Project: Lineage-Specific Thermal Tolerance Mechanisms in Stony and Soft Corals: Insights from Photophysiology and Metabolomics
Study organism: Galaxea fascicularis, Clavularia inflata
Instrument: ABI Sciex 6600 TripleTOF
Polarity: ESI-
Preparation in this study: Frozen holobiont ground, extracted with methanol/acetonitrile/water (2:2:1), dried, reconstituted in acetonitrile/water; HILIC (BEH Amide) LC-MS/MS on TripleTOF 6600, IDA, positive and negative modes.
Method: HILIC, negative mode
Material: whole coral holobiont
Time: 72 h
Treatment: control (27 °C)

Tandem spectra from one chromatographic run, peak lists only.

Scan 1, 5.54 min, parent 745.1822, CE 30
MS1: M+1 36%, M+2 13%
587.1851, 100; 685.1541, 11; 156.9937, 3.

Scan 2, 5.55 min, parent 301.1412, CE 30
59.0157, 100; 238.8541, 69; 203.0235, 51; 159.0169, 45; 159.0422, 23; 98.9490, 18; 98.9560, 9.

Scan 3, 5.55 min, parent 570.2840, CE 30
526.2889, 100; 526.2585, 73; 469.1895, 69; 381.1447, 62; 374.7718, 61.

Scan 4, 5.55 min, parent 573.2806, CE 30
555.2816, 100; 441.2316, 67; 573.2758, 56; 397.2148, 51; 538.2363, 39; 529.2979, 20.

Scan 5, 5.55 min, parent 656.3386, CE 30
656.3418, 100; 558.6968, 19; 496.7155, 13; 488.7696, 9; 458.7481, 9; 638.3759, 8; 514.6927, 7; 488.8000, 7; 460.7345, 6; 629.3104, 3; 514.7102, 2.

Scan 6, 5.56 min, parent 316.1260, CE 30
170.0926, 100; 154.0977, 61; 99.0216, 54; 281.1167, 46; 156.9837, 34; 173.0108, 29; 157.9822, 28; 88.0400, 18; 61.9923, 9; 191.1213, 8; 98.0250, 5.

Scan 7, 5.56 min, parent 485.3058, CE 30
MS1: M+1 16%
485.3047, 100; 468.2842, 12; 288.8835, 10; 455.2380, 9; 396.2836, 6; 61.9879, 6.

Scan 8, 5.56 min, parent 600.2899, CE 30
600.2935, 100; 432.7452, 34; 570.3749, 26; 556.2715, 21; 582.3234, 16; 582.3007, 5.

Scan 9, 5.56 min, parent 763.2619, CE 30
701.0637, 100; 647.1048, 55; 175.0734, 43; 131.0479, 19.

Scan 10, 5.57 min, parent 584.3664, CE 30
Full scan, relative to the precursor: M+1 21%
584.3730, 100; 566.2517, 6; 243.1360, 4; 540.3008, 3; 243.1491, 2; 540.2699, 2; 554.3420, 1.

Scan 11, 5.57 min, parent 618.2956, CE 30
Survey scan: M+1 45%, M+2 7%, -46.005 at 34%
618.2931, 100; 458.7397, 31; 504.2514, 23; 414.7645, 17; 476.7441, 15; 372.2253, 9; 518.7328, 5; 469.2413, 5.

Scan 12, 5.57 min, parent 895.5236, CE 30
895.5124, 100; 851.4941, 17; 251.0209, 10; 156.9872, 2.

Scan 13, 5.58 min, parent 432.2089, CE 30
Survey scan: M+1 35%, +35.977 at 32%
344.1443, 100; 127.0493, 41.

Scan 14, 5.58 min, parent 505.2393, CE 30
470.2077, 100; 397.2416, 92; 164.0408, 20.

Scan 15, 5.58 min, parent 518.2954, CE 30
518.2969, 100; 376.7841, 20; 420.7714, 17; 500.2189, 14; 171.0766, 11; 358.8092, 8; 227.1449, 6; 488.2054, 5; 368.2606, 4; 358.7959, 4.

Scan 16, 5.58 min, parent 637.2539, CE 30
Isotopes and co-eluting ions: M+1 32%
637.2655, 100; 637.2405, 72; 637.3506, 50; 637.3281, 19.

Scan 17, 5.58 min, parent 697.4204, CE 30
697.4242, 100; 667.4357, 12.

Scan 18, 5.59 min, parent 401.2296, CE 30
130.0623, 100; 309.1430, 69.

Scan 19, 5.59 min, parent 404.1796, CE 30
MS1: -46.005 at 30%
360.1526, 100.

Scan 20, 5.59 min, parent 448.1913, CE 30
448.1866, 100; 418.1946, 97; 358.1543, 45; 358.1655, 15.

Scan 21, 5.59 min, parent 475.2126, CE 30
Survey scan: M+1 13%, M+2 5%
383.2057, 100; 445.2059, 54.

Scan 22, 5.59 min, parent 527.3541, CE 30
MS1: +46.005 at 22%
527.3491, 100; 243.1845, 22.

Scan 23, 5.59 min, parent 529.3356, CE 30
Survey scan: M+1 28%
529.3425, 100; 485.3045, 67; 499.3264, 32; 485.2456, 6.

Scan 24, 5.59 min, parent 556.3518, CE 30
328.2390, 100; 304.8586, 16.

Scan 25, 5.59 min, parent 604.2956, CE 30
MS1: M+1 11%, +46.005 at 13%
604.2924, 100; 516.2388, 20.

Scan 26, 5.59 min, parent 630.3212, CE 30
586.2703, 100; 630.3222, 62.

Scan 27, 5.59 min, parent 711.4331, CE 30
711.4393, 100; 587.1744, 24.

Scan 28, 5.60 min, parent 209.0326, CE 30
78.9622, 100; 89.0246, 80; 59.0139, 76; 57.0373, 43.

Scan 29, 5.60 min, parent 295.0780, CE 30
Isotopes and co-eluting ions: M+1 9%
59.0115, 100.

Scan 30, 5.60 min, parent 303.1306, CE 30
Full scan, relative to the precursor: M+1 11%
98.9497, 100; 167.0349, 87; 74.0237, 43; 156.0733, 42; 145.0684, 40; 42.0023, 22.
